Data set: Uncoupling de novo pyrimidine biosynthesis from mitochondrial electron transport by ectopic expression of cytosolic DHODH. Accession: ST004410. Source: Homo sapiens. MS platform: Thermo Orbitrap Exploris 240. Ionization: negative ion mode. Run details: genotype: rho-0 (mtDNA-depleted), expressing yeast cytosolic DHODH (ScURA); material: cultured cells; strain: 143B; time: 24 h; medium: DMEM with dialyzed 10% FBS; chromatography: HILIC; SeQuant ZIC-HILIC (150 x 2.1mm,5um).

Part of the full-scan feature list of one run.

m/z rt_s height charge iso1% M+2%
218.103 100 1.3e7 1 9 1
183.066 100 2.4e6 1 15 -
60.993 101 4.2e8 1 2 -
166.054 103 2.4e6 - - -
60.993 106 4.3e8 1 2 -
60.993 108 4.3e8 1 2 1
75.009 110 1.8e7 - - -
60.993 111 3.9e8 - - -
60.993 113 3.9e8 - - -
75.009 114 5.4e7 - - -
61.996 116 5.8e6 - - -
75.009 117 9.1e7 - - -
62.997 117 4.3e6 - - -
75.009 119 9.5e7 1 3 -
60.993 120 3.2e8 1 2 -
75.009 120 9.3e7 1 3 -
60.993 122 3.4e8 1 1 -
75.009 122 9.5e7 1 3 -
218.103 122 2.1e6 - - -
60.993 125 3.2e8 - - -
75.009 125 1.0e8 1 2 1
76.012 126 2.4e6 - - -
61.997 128 4.4e6 - - -
75.009 130 1.0e8 - - -
75.009 135 9.8e7 1 0 -
60.993 136 3.4e8 - - -
60.993 139 3.5e8 - - -
75.009 139 5.9e7 - - -
62.997 140 4.2e6 - - -
60.993 146 3.6e8 - - -
60.993 148 3.7e8 1 1 1
60.993 150 3.7e8 1 1 1
185.075 152 9.5e6 - - -
353.048 152 7.9e6 - - -
357.140 152 7.3e6 1 13 -
237.124 152 6.0e6 1 12 -
115.040 152 4.5e6 - - -
371.156 152 3.5e6 - - -
202.109 152 3.1e6 - - -
420.242 152 3.0e6 1 17 -
204.124 152 2.7e6 - - -
178.067 153 3.0e7 - - -
186.114 153 2.8e6 - - -
179.065 153 2.5e6 - - -
101.061 153 2.5e6 - - -
236.093 153 1.9e6 - - -
167.002 153 1.9e6 - - -
217.119 153 1.6e6 - - -
129.056 153 1.6e6 - - -
60.993 154 4.0e8 1 2 -
61.996 154 6.6e6 - - -
218.103 154 3.5e6 - - -
158.082 155 1.7e6 1 10 -
60.993 157 4.1e8 1 2 1
75.009 159 6.0e6 - - -
60.993 162 4.1e8 - - -
60.993 164 4.2e8 - - -
60.993 165 4.1e8 - - -
60.993 166 4.1e8 - - -
87.009 166 2.1e6 - - -
218.103 168 4.4e7 1 9 1
62.997 168 5.4e6 - - -
437.214 169 1.2e7 1 20 3
60.993 171 4.2e8 1 2 -
60.993 177 4.3e8 - - -
89.024 178 2.9e7 - - -
61.997 180 6.1e6 - - -
62.997 180 5.1e6 - - -
190.072 182 2.4e6 - - -
62.997 183 5.4e6 - - -
89.024 184 4.3e7 - - -
190.072 185 2.1e6 1 13 -
60.993 186 4.1e8 1 2 -
60.993 188 4.1e8 - - -
89.024 190 6.1e7 - - -
60.993 191 4.1e8 - - -
181.051 191 1.7e6 - - -
89.024 193 1.0e8 1 5 -
60.993 194 4.2e8 1 2 -
181.051 194 2.8e6 1 11 -
89.024 196 1.4e8 - - -
61.996 196 7.1e6 - - -
62.997 198 4.9e6 - - -
166.054 199 2.1e6 - - -
89.024 200 2.0e8 1 0 -
89.024 202 2.2e8 1 0 1
89.024 204 2.1e8 1 4 1
187.042 204 1.8e6 - - -
101.061 204 1.8e6 - - -
60.993 207 4.1e8 1 2 1
61.997 210 6.0e6 - - -
128.035 211 7.0e6 - - -
60.993 212 4.1e8 1 2 -
61.988 212 4.5e6 - - -
60.993 215 4.1e8 1 2 -
164.072 218 1.2e7 - - -
60.993 219 3.9e8 1 0 -
61.997 219 5.7e6 - - -
146.966 219 2.5e6 - - -
60.993 220 4.0e8 1 0 -
60.993 221 4.1e8 1 0 -
61.988 221 2.9e7 - - -
128.035 221 6.1e6 - - -
60.993 223 4.1e8 - - -
62.997 223 5.1e6 - - -
60.993 227 4.0e8 1 2 1
60.993 229 4.1e8 1 2 1
60.993 232 4.1e8 1 2 -
60.993 237 4.2e8 1 1 -
128.035 238 4.5e7 - - -
60.993 240 4.2e8 1 0 -
61.997 240 6.6e6 - - -
279.060 241 2.9e6 1 13 -
217.083 242 1.4e7 1 9 -
128.035 244 5.1e7 1 5 -
89.024 244 5.4e6 - - -
60.993 245 4.2e8 1 2 1
60.993 246 4.2e8 1 2 1
61.997 250 6.4e6 - - -
130.087 251 9.3e6 - - -
60.993 252 4.2e8 1 2 1
60.993 255 4.1e8 - - -
89.024 256 3.4e6 - - -
62.997 258 5.1e6 - - -
101.061 259 1.7e6 - - -
146.046 262 1.9e6 - - -
62.997 264 4.9e6 - - -
60.994 264 7.0e6 - - -
60.994 265 2.9e6 - - -
166.054 266 1.7e6 - - -
60.993 267 4.2e8 1 2 1
61.988 267 2.7e6 - - -
146.046 268 2.3e6 1 7 -
60.993 269 4.2e8 1 2 1
124.991 269 1.6e6 - - -
60.993 271 4.2e8 1 2 1
60.993 273 4.1e8 - - -
130.087 273 8.0e6 1 8 -
128.035 273 2.6e6 - - -
60.993 275 4.1e8 - - -
60.993 277 4.2e8 1 2 -
89.024 277 2.3e6 - - -
60.993 279 4.1e8 1 2 -
60.993 280 4.2e8 - - -
166.054 280 1.9e6 - - -
60.993 282 4.1e8 - - -
62.997 283 5.6e6 - - -
60.993 288 4.2e8 1 2 -
148.044 292 2.8e6 1 7 9
60.993 293 4.2e8 - - -
60.993 295 4.2e8 1 2 1
166.054 295 2.0e6 - - -
89.024 299 1.8e6 - - -
61.997 300 6.2e6 - - -
60.993 304 4.2e8 1 2 1
203.082 304 4.1e6 - - -
60.993 310 4.3e8 - - -
89.024 310 1.9e6 - - -
203.083 311 5.9e6 1 13 -
60.993 315 4.2e8 1 2 -
60.993 318 4.3e8 1 1 -
101.061 318 1.6e6 - - -
60.993 319 4.3e8 1 1 -
60.993 322 4.2e8 1 2 -
60.993 325 4.2e8 1 1 -
60.993 328 4.2e8 1 1 -
60.993 330 4.2e8 - - -
89.024 330 1.8e6 - - -
61.997 333 6.1e6 - - -
60.993 335 4.2e8 1 0 -
116.072 335 5.2e6 1 6 -
60.993 337 4.2e8 1 0 -
124.122 337 2.1e6 - - -
124.122 340 2.6e6 1 9 -
60.993 341 4.2e8 - - -
78.919 342 1.7e6 - - -
166.054 344 2.1e6 - - -
80.917 344 1.7e6 - - -
89.024 346 1.6e6 - - -
60.993 350 4.4e8 1 2 -
60.993 354 4.2e8 1 2 -
197.808 358 6.6e6 - - -
195.811 358 4.9e6 - - -
89.024 358 1.6e6 - - -
60.993 359 3.9e8 - - -
60.993 360 3.8e8 - - -
98.967 361 2.1e6 - - -
62.997 362 4.6e6 - - -
60.993 363 3.7e8 - - -
96.970 364 7.8e6 - - -
135.030 364 1.7e6 - - -
112.986 365 1.7e6 - - -
60.993 368 3.3e8 - - -
180.067 368 1.9e6 - - -
112.986 369 1.7e6 - - -
96.970 370 1.0e7 - - -
92.928 370 1.6e6 - - -
89.024 371 2.0e6 - - -
158.040 371 1.5e6 1 9 -
60.993 372 3.0e8 - - -
60.993 375 2.7e8 - - -
156.043 377 1.0e7 1 5 38
61.996 378 4.1e6 - - -
60.992 379 2.3e6 - - -
92.928 380 1.6e6 - - -
180.067 381 7.2e6 - - -
235.094 381 2.1e6 1 10 -
215.033 382 5.9e6 1 7 34
60.993 383 2.4e8 - - -
89.024 383 2.9e6 - - -
158.040 384 3.6e6 1 3 -
246.057 384 2.7e6 - - -
60.993 385 2.5e8 - - -
62.997 385 2.6e6 - - -
92.928 386 1.7e6 - - -
96.970 388 1.6e7 1 1 -
89.024 388 3.0e6 - - -
60.993 392 2.1e8 1 2 -
96.970 393 1.7e7 - - -
98.967 394 6.0e6 - - -
112.986 394 5.8e6 - - -
96.970 395 1.6e7 - - -
89.024 395 3.4e6 1 4 -
60.993 396 3.1e8 1 0 -
245.043 396 8.2e6 1 7 -
112.986 397 5.5e6 - - -
61.997 398 5.5e6 - - -
60.993 401 4.1e8 1 1 1
217.048 402 1.6e7 1 6 35
181.072 403 3.0e6 1 8 -
89.024 405 2.5e6 - - -
60.993 407 4.2e8 - - -
195.051 408 2.7e6 - - -
60.993 409 4.2e8 - - -
60.993 411 4.1e8 - - -
195.051 412 6.3e6 1 6 -
60.993 413 4.3e8 1 2 1
308.099 414 4.8e6 1 12 -
60.993 415 4.2e8 1 1 1
60.993 419 4.1e8 - - -
118.051 420 4.6e6 - - -
60.993 422 4.3e8 1 0 -
192.088 422 2.6e6 1 9 -
215.033 422 1.6e6 - - -
259.091 423 1.5e6 1 13 -
61.997 424 6.4e6 - - -
60.993 425 4.2e8 1 0 -
118.051 426 2.1e7 1 4 1
89.024 426 1.9e6 - - -
298.114 426 4.7e6 - - -
171.006 426 2.6e6 - - -
74.025 426 1.5e6 - - -
124.007 427 7.3e6 - - -
60.993 429 4.2e8 1 2 1
171.006 429 5.5e6 - - -
124.007 430 6.3e6 - - -
112.986 431 1.8e6 - - -
60.993 432 4.2e8 1 2 -
381.109 432 2.8e6 1 10 -
60.993 434 4.2e8 1 2 -
256.096 435 3.0e6 1 8 -
197.022 435 2.1e6 1 8 -
60.993 436 4.2e8 1 2 -
318.096 436 1.3e7 1 12 2
171.006 436 1.0e7 1 4 -
178.072 437 2.3e6 - - -
195.051 438 3.6e6 - - -
88.040 438 1.9e6 - - -
61.996 439 6.8e6 - - -
118.051 440 5.3e6 - - -
61.997 441 6.9e6 - - -
88.040 441 4.0e6 - - -
178.072 441 2.9e6 1 7 -
94.981 441 1.8e6 - - -
61.988 444 2.8e6 - - -
89.024 445 2.5e6 - - -
215.033 446 2.0e6 - - -
145.062 448 8.5e6 - - -
664.118 449 3.9e6 1 24 12
325.125 449 1.5e6 1 19 -
188.056 451 5.4e6 - - -
145.062 452 6.1e7 - - -
313.113 453 4.5e6 1 14 -
60.993 453 4.4e8 1 0 -
127.051 453 2.1e6 - - -
346.055 455 1.9e6 1 15 -
145.062 456 1.0e8 1 0 1
291.131 456 2.8e6 1 14 -
146.065 457 5.6e6 1 3 -
62.997 457 5.3e6 - - -
94.981 457 2.5e6 - - -
808.171 457 2.3e6 1 32 -
540.053 457 1.9e6 1 26 -
662.102 458 8.4e6 1 22 7
130.087 459 1.1e7 1 7 -
218.067 460 3.7e6 1 11 -
60.993 461 4.4e8 1 2 1
94.981 461 2.9e6 - - -
328.058 461 1.6e6 1 14 -
60.993 463 4.5e8 1 2 1
152.535 463 2.0e6 - - -
306.076 464 1.4e8 1 11 5
305.045 464 1.8e6 1 18 -
635.142 464 1.6e6 1 31 -
60.993 465 4.4e8 1 2 -
613.160 465 8.8e6 1 25 8
61.996 467 7.6e6 - - -
341.108 467 3.2e6 1 14 -
60.993 468 4.3e8 1 2 -
60.993 470 4.3e8 1 1 1
188.056 470 3.2e7 1 8 1
214.049 470 3.2e6 - - -
231.062 470 2.7e6 - - -
261.073 472 3.6e6 1 12 -
488.162 472 2.7e6 1 21 -
147.049 474 4.6e6 1 19 -
214.049 475 7.8e6 1 7 -
128.035 475 2.6e6 1 11 -
315.081 475 2.0e6 1 12 -
96.970 476 4.9e6 - - -
182.059 476 3.8e6 - - -
329.112 477 2.7e6 - - -
102.056 477 1.8e6 - - -
60.993 478 4.4e8 1 2 -
146.046 478 7.7e7 1 0 1
104.035 478 1.6e6 - - -
147.049 479 4.5e6 - - -
60.993 479 4.3e8 1 0 -
96.970 479 9.4e6 - - -
74.025 479 3.7e6 - - -
174.041 480 2.5e7 - - -
182.059 480 7.7e6 1 6 -
60.993 481 4.3e8 1 0 -
244.059 481 8.6e6 1 7 -
61.997 481 7.0e6 - - -
78.959 481 2.2e6 - - -
74.025 482 5.4e6 - - -
61.996 483 7.2e6 - - -
62.997 484 5.7e6 - - -
104.035 484 4.8e6 - - -
174.041 485 5.0e7 1 7 -
60.993 490 4.3e8 1 1 1
60.993 493 4.2e8 - - -
171.006 494 3.7e6 - - -
60.993 497 4.2e8 - - -
171.006 498 9.3e6 1 4 -
343.019 499 1.8e6 - - -
60.993 500 4.2e8 1 2 1
132.030 502 1.7e6 - - -
89.024 504 1.6e6 - - -
117.019 505 2.3e7 - - -
62.997 505 5.4e6 - - -
117.019 507 3.8e7 - - -
73.030 508 3.0e6 - - -
606.074 509 2.4e7 1 20 5
147.030 509 1.8e7 1 5 1
60.993 510 4.2e8 1 2 1
168.991 510 4.6e6 1 3 -
96.970 510 3.5e6 - - -
317.028 510 2.2e6 - - -
118.023 510 1.8e6 - - -
268.916 510 1.5e6 - - -
338.988 511 7.7e6 1 7 3
60.993 512 4.3e8 - - -
145.014 512 1.9e6 - - -
426.022 513 4.7e6 1 11 -
275.125 514 1.8e6 1 13 -
60.993 516 4.2e8 - - -
101.024 516 4.1e6 - - -
60.993 519 4.1e8 - - -
145.014 519 2.5e7 1 5 1
101.024 519 7.6e6 1 5 -
60.993 519 4.1e8 - - -
60.993 521 4.2e8 1 2 -
229.012 523 2.3e6 - - -
96.970 524 1.8e7 - - -
326.989 524 1.7e6 - - -
96.970 525 3.6e7 - - -
61.997 525 6.6e6 - - -
610.800 525 1.6e6 - - -
60.993 526 4.2e8 1 0 -
78.959 526 8.1e6 - - -
512.823 527 5.0e6 1 7 6
414.845 527 3.3e6 - - -
196.895 527 2.9e6 - - -
62.997 529 5.1e6 - - -
586.854 529 2.0e6 - - -
60.995 529 1.8e6 - - -
96.970 531 1.4e8 1 0 1
194.946 531 1.0e8 1 0 2
176.936 531 6.8e7 - - -
78.959 531 2.4e7 - - -
292.923 531 2.3e7 - - -
390.900 531 5.0e6 - - -
488.877 531 2.9e6 - - -
158.925 531 2.5e6 - - -
133.014 534 2.9e7 - - -
96.970 534 1.1e8 1 0 -
112.986 535 1.6e6 - - -
61.997 536 6.6e6 - - -
